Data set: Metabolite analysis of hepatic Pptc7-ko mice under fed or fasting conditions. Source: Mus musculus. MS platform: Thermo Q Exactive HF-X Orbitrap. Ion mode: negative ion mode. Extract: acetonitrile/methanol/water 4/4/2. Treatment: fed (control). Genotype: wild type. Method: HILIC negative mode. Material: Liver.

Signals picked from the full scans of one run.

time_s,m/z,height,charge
559,222.1341,1.2e6,1
560,87.0077,2.6e6,-
560,108.9954,1.9e6,-
561,103.0390,1.3e6,-
561,217.0823,9.5e5,-
561,178.9003,6.1e5,-
561,90.0267,1.3e6,-
561,99.0077,1.1e6,-
561,114.9352,6.3e5,-
563,120.0373,1.3e6,-
563,88.9690,6.3e5,-
564,308.0985,1.8e6,-
564,262.0694,1.3e6,-
564,140.9850,6.9e5,-
564,338.0560,6.6e5,-
564,365.0851,5.2e5,-
564,152.9949,1.6e6,-
564,337.0441,1.2e6,-
564,166.0171,7.8e5,-
564,196.0279,7.4e5,-
564,115.0390,6.7e5,-
565,205.0646,7.5e5,-
568,145.0608,7.1e5,-
568,84.9501,1.5e6,-
568,269.0752,7.6e5,-
570,128.0707,9.9e5,-
570,111.0077,1.1e6,-
571,208.9852,3.3e6,-
571,116.0244,1.6e6,-
571,295.1395,1.3e6,1
571,103.0390,1.2e6,1
571,141.0475,6.1e5,-
571,226.0119,6.0e5,-
573,105.0183,6.6e5,-
573,140.9857,7.3e5,-
574,99.0077,1.5e6,1
574,111.0077,1.1e6,-
574,114.9352,2.2e6,-
574,166.0171,1.0e6,-
574,230.0162,8.0e5,-
574,141.0463,6.1e5,-
575,145.0133,1.8e6,-
575,141.1264,6.7e5,-
575,175.0716,5.6e5,-
576,216.0984,7.5e5,-
576,338.0516,5.3e5,-
577,173.0559,2.2e6,1
577,99.0076,1.3e6,-
577,167.9309,1.0e6,-
577,254.9607,6.1e5,-
577,686.1418,5.5e5,1
578,148.9692,6.4e5,-
578,196.0721,2.7e6,1
578,119.9459,6.5e5,-
580,430.0720,1.6e6,1
580,370.8684,1.1e6,-
580,210.9823,1.1e6,-
580,140.9076,1.6e6,-
580,141.1228,9.2e5,-
581,302.0879,1.0e6,1
582,313.9307,4.1e6,-
582,292.8912,1.4e6,-
582,391.9080,1.1e6,1
582,453.1117,9.1e5,1
582,286.9116,8.0e5,-
582,315.9268,5.1e5,-
583,228.9930,2.8e6,-
583,348.0868,2.3e6,1
583,495.1190,1.2e6,1
583,370.0687,5.7e5,-
583,376.1180,6.4e5,1
584,112.9870,1.3e6,-
584,85.0033,5.8e5,-
586,173.0083,4.1e6,-
586,290.9448,2.1e6,1
586,253.0310,1.2e6,-
586,552.6884,1.1e6,2
586,99.0077,1.8e6,-
586,116.9334,1.2e6,-
586,196.0585,1.1e6,-
587,151.0173,1.7e6,-
587,220.0070,1.5e6,-
587,102.0186,6.2e5,-
587,349.1499,5.4e5,1
587,114.9352,2.9e6,-
587,129.0183,1.9e6,-
587,88.0393,1.4e6,-
587,111.0077,1.4e6,-
587,132.8669,1.3e6,-
587,537.6648,9.1e5,2
587,139.0503,6.2e5,-
587,327.0565,5.4e5,-
587,131.0452,5.3e5,-
588,207.0504,3.0e6,-
588,525.6645,2.6e6,2
588,175.5911,5.6e5,-
589,113.0234,2.1e6,-
589,524.6568,1.1e6,2
589,311.0617,7.6e5,-
590,513.6649,4.5e6,2
590,351.0567,3.1e6,-
590,174.0163,9.0e5,-
590,140.9075,8.5e5,-
590,257.0275,8.5e5,-
590,212.8342,8.0e5,-
590,174.4569,6.6e5,-
590,258.9856,6.5e5,-
590,116.9334,1.4e6,-
590,512.6567,1.2e6,2
590,274.9498,7.8e5,-
590,270.1015,5.5e5,-
591,500.6572,3.5e6,2
591,487.6490,1.3e6,2
591,499.6492,1.0e6,2
592,174.9797,2.2e6,1
592,175.1448,1.0e6,-
592,260.0021,9.5e5,-
592,174.9825,2.7e6,1
592,253.0019,1.8e6,-
592,116.0060,5.9e5,-
593,486.6409,1.2e6,2
593,174.9033,1.2e6,-
593,175.5941,6.5e5,-
593,492.6416,3.6e6,2
593,134.8937,1.3e6,-
593,175.0686,1.2e6,-
593,120.0373,9.5e5,-
593,214.8322,8.9e5,-
593,223.7978,6.6e5,-
594,371.0827,2.5e6,1
594,267.1083,2.5e6,1
594,116.9334,1.2e6,-
594,259.1296,1.2e6,1
595,485.6337,3.9e6,2
595,310.9018,2.0e6,-
595,292.8913,1.7e6,-
595,305.0447,9.1e5,1
595,473.6336,5.9e5,2
595,140.9852,5.6e5,-
596,134.8641,9.7e5,-
596,195.0014,6.9e5,-
596,141.1230,6.5e5,-
596,154.8758,5.3e5,-
597,158.9382,2.9e6,1
597,132.8669,1.5e6,-
597,274.1295,7.9e5,1
597,327.0460,5.8e5,-
597,230.9964,2.7e6,1
597,413.0910,1.5e6,1
597,135.9700,1.1e6,-
597,277.0538,8.9e5,-
597,246.9915,8.5e5,-
597,135.8938,7.9e5,-
597,435.0660,7.1e5,-
598,84.9501,2.3e6,-
598,391.5712,2.1e6,2
598,136.8907,2.0e6,-
598,177.0396,1.4e6,1
598,129.0184,1.4e6,1
598,75.0077,1.0e6,-
598,806.1320,1.0e6,1
598,195.9050,9.4e5,-
598,294.9760,8.2e5,-
598,391.1092,8.1e5,-
598,446.9934,5.9e5,1
599,161.9127,1.2e6,-
599,272.8830,1.9e6,-
599,586.0958,1.3e6,1
599,237.9499,9.0e5,-
599,96.9751,8.7e5,-
599,362.1025,7.9e5,1
599,295.9201,6.8e5,-
599,85.0033,6.7e5,-
599,181.0281,5.6e5,-
600,232.9786,3.5e6,-
600,208.9340,3.1e6,-
600,154.9465,2.8e6,-
600,391.9081,2.2e6,1
600,314.9299,1.6e6,-
600,236.9527,1.2e6,1
600,210.9310,1.2e6,-
600,286.9117,1.1e6,-
600,242.0514,1.1e6,-
600,315.9268,9.9e5,-
600,336.8985,7.7e5,-
600,173.9567,2.1e6,-
600,458.6102,1.5e6,2
600,370.8683,1.3e6,-
600,292.9456,1.2e6,-
600,233.9238,1.1e6,-
600,234.9210,7.3e5,-
600,144.0657,7.0e5,-
600,167.9310,6.8e5,-
601,174.9539,1.5e6,-
601,388.0617,9.4e5,1
602,241.0115,2.8e6,1
602,151.0117,1.8e6,-
602,208.9845,1.7e6,-
602,135.9441,8.5e5,-
603,375.9497,2.2e6,1
603,491.0944,1.6e6,1
603,155.0453,1.1e6,-
603,453.9270,7.8e5,1
603,193.0347,2.0e6,-
604,297.9723,3.1e6,-
604,303.0324,2.0e6,-
604,124.0947,3.9e6,-
604,165.0396,3.6e6,-
604,305.0811,2.0e6,-
604,281.9963,9.9e5,-
604,181.0282,7.8e5,-
604,343.0813,7.0e5,-
604,419.9566,6.1e5,-
604,132.0654,5.5e5,-
605,124.4174,1.1e6,-
605,320.0653,9.2e5,-
605,123.6678,8.8e5,-
605,123.5953,8.6e5,-
606,248.7670,7.3e5,-
606,401.9462,6.4e5,-
606,125.9105,5.6e5,-
606,79.9100,5.1e5,-
606,874.0955,2.7e6,1
606,250.0191,8.5e5,-
606,999.1098,8.5e5,-
606,286.9777,7.9e5,-
607,624.0660,3.6e6,1
607,253.0562,5.9e5,-
607,749.0807,3.3e6,1
607,81.9521,2.9e6,-
607,111.9461,2.4e6,-
607,187.0024,9.3e5,-
607,123.3699,8.5e5,-
607,223.9321,8.5e5,-
607,374.0360,7.7e5,-
607,521.0332,7.5e5,-
607,196.0278,6.1e5,-
607,128.0065,5.7e5,-
608,125.0033,5.2e6,-
608,150.0221,3.2e6,-
608,106.9799,2.0e6,-
608,123.6698,1.5e6,-
608,124.3445,1.5e6,-
608,124.6480,8.3e5,-
608,123.3023,5.6e5,-
608,81.9606,5.1e5,-
609,123.9826,3.2e6,-
609,452.1376,1.8e6,1
609,360.0867,1.2e6,-
609,433.1130,1.0e6,-
609,330.1304,3.6e6,1
609,661.1045,1.7e6,-
609,119.9750,1.6e6,-
609,308.0983,1.3e6,-
609,231.9917,9.0e5,-
609,330.0767,7.7e5,-
610,114.0550,2.6e6,-
610,136.8906,2.4e6,-
610,433.0567,2.2e6,1
610,314.0993,2.2e6,1
610,161.9127,1.6e6,-
610,347.6666,1.2e6,-
610,340.0673,9.8e5,-
610,137.9856,7.9e5,-
610,432.0479,7.1e5,-
610,426.0638,6.6e5,-
610,348.5018,6.6e5,-
610,309.0755,5.2e5,-
611,131.0340,2.4e6,1
611,135.8938,8.8e5,-
611,264.0405,1.6e6,-
611,80.9641,1.2e6,-
611,125.8992,8.6e5,-
612,91.0291,9.8e5,-
612,365.0184,8.3e5,-
612,248.9730,6.0e5,-
612,191.0190,2.5e6,-
612,114.0550,2.3e6,1
612,594.0621,2.0e6,1
612,133.0133,1.8e6,-
612,116.0706,1.8e6,1
612,194.9962,1.7e6,-
612,305.0447,1.7e6,-
612,286.3694,1.2e6,-
612,295.0600,1.2e6,-
612,136.0064,1.2e6,-
612,365.1349,9.6e5,1
612,390.0342,7.6e5,-
612,299.0245,5.1e5,-
613,383.1141,4.9e6,1
613,368.0630,2.9e6,1
613,158.9382,2.4e6,-
613,241.0115,2.0e6,-
613,285.7463,1.7e6,-
613,595.1095,1.5e6,1
613,136.9902,1.1e6,-
613,117.9277,8.1e5,-
613,135.9441,7.4e5,-
613,308.0422,6.8e5,-
613,468.0113,5.9e5,-
613,258.0615,5.7e5,-
613,459.6000,2.6e6,2
613,168.9804,1.9e6,-
613,337.0776,1.4e6,1
613,558.0643,1.2e6,1
613,103.0026,1.1e6,-
613,378.1041,8.4e5,-
613,540.0538,8.0e5,-
613,286.3795,7.7e5,-
613,202.0714,7.1e5,-
613,538.0027,6.7e5,-
614,131.0340,1.7e6,-
614,414.1071,1.1e6,-
615,123.9011,1.9e6,-
615,226.9960,5.4e5,-
615,424.5791,1.3e6,2
615,375.9497,1.3e6,-
615,320.0734,6.4e5,-
616,208.9845,1.5e6,-
616,114.0550,2.3e6,-
616,280.0284,1.1e6,-
616,469.8854,6.7e5,-
616,311.9014,6.2e5,-
617,193.0347,4.3e6,1
617,156.9900,2.1e6,-
617,135.9700,9.2e5,-
617,143.9905,6.2e5,-
617,356.0591,8.7e5,1
618,114.9353,1.9e6,-
619,99.0441,1.2e6,-
619,173.0924,9.2e5,-
619,287.1248,8.7e5,-
619,196.0537,2.8e6,-
619,159.0290,2.2e6,1
619,686.0995,2.1e6,1
619,331.5549,2.1e6,2
619,245.1140,1.9e6,1
619,91.0291,1.1e6,-
619,127.0503,6.0e5,-
620,265.0828,3.1e6,1
620,74.0237,2.5e6,-
620,267.0720,2.3e6,1
620,272.8831,2.2e6,-
620,325.0774,1.3e6,1
620,292.0161,1.2e6,1
620,102.0550,1.1e6,-
620,154.0171,1.1e6,-
620,239.9614,1.1e6,-
620,200.0533,1.0e6,-
620,347.0746,6.7e5,-
620,216.0872,6.6e5,-
620,246.9915,5.3e5,-
620,417.5711,3.4e6,2
620,254.0151,3.2e6,1
620,217.9794,2.3e6,-
620,236.9527,1.9e6,1
620,237.9500,1.5e6,-
621,218.0665,7.0e5,-
621,251.0155,6.0e5,-
621,142.9977,7.6e5,-
622,331.0201,1.0e6,-
622,155.0453,9.1e5,-
622,236.0043,8.5e5,-
622,166.0171,8.3e5,-
623,102.0550,2.0e6,-
623,89.0363,1.6e6,-
623,199.0694,1.4e6,-
623,246.0293,9.1e5,-
624,404.1043,3.4e6,1
624,262.0054,2.5e6,-
624,351.0566,1.3e6,1
624,288.1087,1.1e6,1
624,346.1253,9.3e5,-
624,295.9201,8.3e5,-
624,159.0654,6.6e5,-
624,373.8973,5.7e5,-
624,167.9309,7.9e5,-
625,88.0831,8.2e5,-
625,413.0803,6.8e5,-
625,87.9858,3.9e6,-
625,391.9081,3.0e6,1
625,88.0922,2.9e6,-
625,315.9268,1.3e6,1
625,426.0126,9.9e5,1
626,116.0706,1.1e6,1
626,218.0104,8.2e5,-
626,579.0634,6.1e5,-
626,410.5634,6.3e5,2
626,244.0823,5.8e5,-
627,347.1029,1.8e6,1
627,116.0343,8.7e5,-
627,267.0720,7.5e5,-
628,270.0652,5.1e5,-
628,212.0647,1.3e6,1
628,246.0980,8.5e5,1
628,283.1134,5.3e5,-
629,154.9649,1.7e6,-
629,112.0506,1.3e6,-
629,304.0272,8.5e5,-
629,114.0551,1.8e6,-
